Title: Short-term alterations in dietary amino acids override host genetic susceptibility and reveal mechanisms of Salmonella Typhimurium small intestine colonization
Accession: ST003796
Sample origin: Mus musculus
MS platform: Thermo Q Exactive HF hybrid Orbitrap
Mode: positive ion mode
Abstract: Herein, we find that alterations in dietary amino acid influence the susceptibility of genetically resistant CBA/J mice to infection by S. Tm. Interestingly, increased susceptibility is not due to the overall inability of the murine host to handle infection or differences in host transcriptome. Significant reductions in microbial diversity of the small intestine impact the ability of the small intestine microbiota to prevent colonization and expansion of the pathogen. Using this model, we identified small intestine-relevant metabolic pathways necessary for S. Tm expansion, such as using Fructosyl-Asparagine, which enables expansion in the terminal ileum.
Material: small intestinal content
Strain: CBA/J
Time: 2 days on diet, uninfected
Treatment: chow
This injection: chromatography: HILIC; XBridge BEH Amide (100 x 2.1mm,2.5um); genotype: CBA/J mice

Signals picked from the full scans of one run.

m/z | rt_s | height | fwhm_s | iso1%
357.1767 | 515 | 5.2e5 | 10 | -
274.1873 | 516 | 2.4e6 | 5 | 11
361.2444 | 516 | 1.1e6 | 11 | 18
206.6537 | 516 | 9.5e5 | 2 | -
638.8301 | 516 | 6.1e5 | 5 | 71
346.1720 | 516 | 6.7e5 | 5 | -
304.1139 | 516 | 3.6e5 | 5 | -
854.4041 | 516 | 1.0e6 | 5 | -
255.1339 | 517 | 1.2e6 | 7 | -
474.2865 | 517 | 8.1e5 | 4 | 14
798.3559 | 517 | 4.5e5 | 4 | -
377.1665 | 517 | 4.1e5 | 9 | 16
389.2393 | 517 | 3.8e5 | 7 | -
216.1470 | 517 | 1.1e6 | 5 | 25
240.0979 | 517 | 5.9e5 | 7 | 14
797.6873 | 517 | 4.8e5 | 4 | 122
855.4075 | 517 | 4.8e5 | 5 | -
327.1233 | 517 | 3.8e5 | 6 | -
170.0925 | 517 | 1.1e6 | 11 | -
334.1244 | 518 | 1.4e6 | 6 | 14
235.0925 | 518 | 1.0e6 | 6 | 11
403.2299 | 518 | 6.7e5 | 9 | -
234.1085 | 518 | 1.2e6 | 5 | 10
190.0823 | 519 | 8.3e5 | 5 | -
248.1241 | 519 | 8.1e5 | 5 | -
275.1250 | 519 | 4.6e5 | 6 | -
203.1392 | 519 | 1.2e6 | 5 | 10
617.3617 | 519 | 8.9e5 | 5 | -
204.0980 | 519 | 3.8e5 | 6 | -
332.1563 | 519 | 6.2e5 | 6 | 15
665.8244 | 519 | 3.9e5 | 6 | -
375.2352 | 520 | 5.5e5 | 6 | -
717.3946 | 520 | 3.9e5 | 4 | 48
388.2553 | 520 | 2.1e6 | 5 | 20
239.1502 | 520 | 8.3e5 | 6 | 13
174.1602 | 520 | 8.4e5 | 7 | 11
728.3409 | 520 | 7.4e5 | 5 | 66
259.1289 | 521 | 1.7e6 | 5 | -
372.1877 | 521 | 1.2e6 | 18 | 19
206.6537 | 521 | 5.7e5 | 2 | -
716.8930 | 521 | 5.3e5 | 4 | 35
432.2565 | 521 | 4.3e5 | 5 | 15
239.1390 | 521 | 4.3e5 | 5 | 15
301.1506 | 521 | 8.4e5 | 9 | 13
273.1556 | 521 | 6.8e5 | 6 | 15
417.2647 | 521 | 4.1e5 | 5 | -
474.2928 | 521 | 3.6e5 | 5 | 30
319.1400 | 522 | 5.4e5 | 5 | -
198.0874 | 522 | 3.8e5 | 9 | -
416.2615 | 522 | 2.5e6 | 5 | -
389.1665 | 522 | 6.2e5 | 9 | -
180.1320 | 522 | 5.1e5 | 3 | -
409.2080 | 522 | 3.7e5 | 7 | 22
358.1720 | 523 | 9.1e5 | 7 | 17
185.1286 | 523 | 9.1e5 | 6 | 19
359.1672 | 523 | 4.8e5 | 4 | 16
246.1813 | 523 | 2.2e6 | 5 | -
287.1349 | 523 | 1.3e6 | 5 | 14
369.2496 | 523 | 8.6e5 | 6 | 19
338.1821 | 523 | 6.1e5 | 4 | 19
356.1928 | 523 | 6.1e5 | 9 | 19
358.2469 | 523 | 5.7e5 | 6 | -
179.6272 | 524 | 5.3e5 | 5 | -
352.1978 | 524 | 5.8e5 | 17 | -
265.1295 | 524 | 8.2e5 | 5 | 14
188.1394 | 524 | 4.6e5 | 5 | -
269.1132 | 524 | 1.7e6 | 6 | 16
253.0931 | 524 | 1.0e6 | 5 | 12
330.1771 | 524 | 6.7e5 | 7 | -
317.2183 | 524 | 6.0e5 | 5 | 16
367.1210 | 525 | 3.8e5 | 5 | -
788.3419 | 525 | 6.1e5 | 4 | 34
278.1534 | 525 | 3.8e5 | 5 | -
175.1443 | 525 | 2.7e6 | 5 | 8
161.1285 | 525 | 1.1e6 | 5 | 11
625.8223 | 525 | 7.5e5 | 4 | 60
435.2020 | 525 | 4.5e5 | 5 | -
180.1321 | 525 | 4.0e5 | 2 | -
768.3308 | 525 | 4.0e5 | 4 | -
306.1295 | 525 | 8.8e5 | 6 | 14
265.6559 | 525 | 4.4e5 | 5 | 27
553.2617 | 526 | 3.7e5 | 10 | 27
151.6257 | 526 | 2.1e6 | 8 | -
445.2769 | 526 | 5.0e5 | 5 | 21
337.1440 | 526 | 1.6e6 | 6 | -
341.1819 | 526 | 1.1e6 | 5 | -
391.1865 | 526 | 5.2e5 | 6 | 24
375.2238 | 527 | 1.4e6 | 6 | 17
163.0714 | 527 | 9.5e5 | 4 | 6
375.1986 | 527 | 5.6e5 | 5 | 14
287.1238 | 527 | 4.3e5 | 5 | -
304.1504 | 527 | 2.0e6 | 5 | -
874.0820 | 527 | 1.1e6 | 6 | -
235.0925 | 527 | 5.5e5 | 5 | -
276.1191 | 528 | 2.5e6 | 5 | 12
315.1662 | 528 | 1.3e6 | 6 | 14
262.1034 | 528 | 2.9e6 | 7 | 10
308.0910 | 528 | 1.3e6 | 5 | 14
204.0980 | 528 | 1.2e6 | 5 | 8
873.4137 | 528 | 1.1e6 | 5 | 132
874.4160 | 528 | 7.5e5 | 6 | -
575.2985 | 528 | 5.9e5 | 4 | 66
365.1820 | 529 | 2.4e6 | 5 | 19
244.1293 | 529 | 9.5e5 | 6 | 11
288.1190 | 529 | 4.7e5 | 12 | -
304.1615 | 529 | 2.6e6 | 6 | 12
205.0821 | 529 | 2.4e6 | 5 | 7
320.1452 | 529 | 6.3e5 | 9 | 16
347.2288 | 529 | 5.9e5 | 5 | 19
274.1873 | 529 | 3.3e6 | 5 | 12
331.2339 | 530 | 1.0e6 | 5 | 18
756.7291 | 530 | 3.8e5 | 4 | -
253.1295 | 530 | 3.0e6 | 7 | -
190.1632 | 530 | 1.9e6 | 5 | 5
130.0863 | 530 | 3.7e5 | 12 | -
564.3140 | 531 | 4.3e5 | 5 | -
317.1456 | 531 | 3.7e5 | 7 | -
347.1924 | 531 | 4.5e5 | 6 | 18
249.1082 | 532 | 3.9e5 | 6 | -
234.1086 | 532 | 1.5e6 | 6 | 11
374.2398 | 532 | 1.2e6 | 6 | 18
981.9790 | 532 | 7.8e5 | 5 | 92
415.1935 | 533 | 7.1e5 | 6 | 20
189.1348 | 533 | 4.7e5 | 5 | -
187.1261 | 533 | 6.2e5 | 5 | 23
373.2446 | 534 | 1.3e6 | 6 | 18
258.1086 | 534 | 8.4e5 | 5 | 15
257.1245 | 534 | 7.3e5 | 4 | 12
286.6689 | 534 | 5.2e5 | 5 | 28
328.1060 | 534 | 5.1e5 | 22 | -
871.9464 | 534 | 1.5e6 | 5 | 86
271.1401 | 534 | 5.9e5 | 5 | -
344.1565 | 534 | 5.2e5 | 9 | -
287.1350 | 534 | 4.8e5 | 5 | -
317.2184 | 534 | 7.5e5 | 5 | 14
127.0390 | 535 | 9.6e5 | 5 | 6
417.2708 | 535 | 6.8e5 | 6 | 21
189.1711 | 535 | 1.5e6 | 4 | 8
725.8278 | 535 | 8.6e5 | 5 | -
85.0289 | 535 | 7.0e5 | 6 | -
406.1457 | 535 | 6.8e5 | 5 | 18
145.0497 | 535 | 5.7e5 | 5 | -
485.2355 | 535 | 3.9e5 | 6 | 26
325.1130 | 535 | 2.6e6 | 5 | 13
343.1236 | 535 | 1.6e6 | 5 | 16
97.0287 | 535 | 6.9e5 | 5 | -
342.1396 | 535 | 6.9e5 | 5 | 14
242.1136 | 535 | 6.4e5 | 7 | 12
476.1988 | 535 | 3.9e5 | 8 | 16
505.1764 | 535 | 1.5e6 | 5 | 20
450.2558 | 535 | 4.8e5 | 12 | -
289.0918 | 535 | 4.0e5 | 5 | 12
487.1659 | 535 | 3.8e5 | 5 | -
305.1456 | 536 | 7.1e5 | 5 | 13
305.1608 | 536 | 5.9e5 | 5 | 17
375.1987 | 536 | 3.5e5 | 6 | -
303.1187 | 536 | 7.7e5 | 5 | 13
726.3291 | 536 | 5.9e5 | 5 | 48
552.3017 | 536 | 4.2e5 | 5 | 52
72.0808 | 537 | 2.3e6 | 5 | 5
218.1501 | 537 | 3.9e5 | 9 | -
425.2394 | 537 | 1.2e6 | 6 | 22
89.1077 | 537 | 1.0e6 | 5 | -
646.8095 | 537 | 4.6e5 | 5 | 83
1031.5322 | 537 | 3.9e5 | 4 | -
531.3140 | 538 | 6.2e5 | 5 | 26
157.1086 | 538 | 4.5e5 | 5 | 15
319.1249 | 538 | 7.9e5 | 7 | -
144.1020 | 538 | 4.3e5 | 8 | -
161.1286 | 538 | 1.7e6 | 6 | 8
255.0646 | 539 | 4.2e5 | 5 | -
476.2716 | 539 | 4.0e5 | 5 | 20
403.2552 | 539 | 7.6e5 | 6 | 21
246.1814 | 540 | 3.5e6 | 3 | 14
360.1500 | 540 | 2.1e6 | 6 | 13
359.1561 | 540 | 4.1e5 | 13 | -
365.1055 | 541 | 4.8e5 | 5 | 15
446.1518 | 541 | 4.6e5 | 6 | 19
305.1343 | 541 | 9.3e5 | 5 | 14
347.1561 | 541 | 4.9e5 | 5 | -
361.2081 | 541 | 4.6e5 | 6 | 16
191.0663 | 541 | 3.4e6 | 1 | -
401.1779 | 541 | 8.8e5 | 5 | 17
615.2732 | 541 | 5.1e5 | 5 | 33
501.2304 | 541 | 4.4e5 | 8 | -
670.8562 | 542 | 9.7e5 | 5 | 70
262.1034 | 542 | 7.2e5 | 5 | -
497.1477 | 542 | 4.6e5 | 4 | 21
359.2288 | 542 | 4.5e5 | 5 | 17
361.2444 | 542 | 4.3e5 | 5 | 21
492.1923 | 542 | 1.5e6 | 5 | 19
193.0821 | 542 | 1.3e6 | 4 | 6
190.0823 | 542 | 4.5e5 | 4 | -
234.1085 | 543 | 2.5e6 | 4 | 9
276.1554 | 543 | 1.4e6 | 5 | 14
184.0735 | 543 | 8.6e5 | 12 | -
318.1296 | 543 | 6.6e5 | 19 | -
256.1655 | 543 | 5.3e5 | 5 | -
392.1298 | 543 | 5.2e5 | 6 | 17
391.1458 | 543 | 4.4e5 | 6 | 18
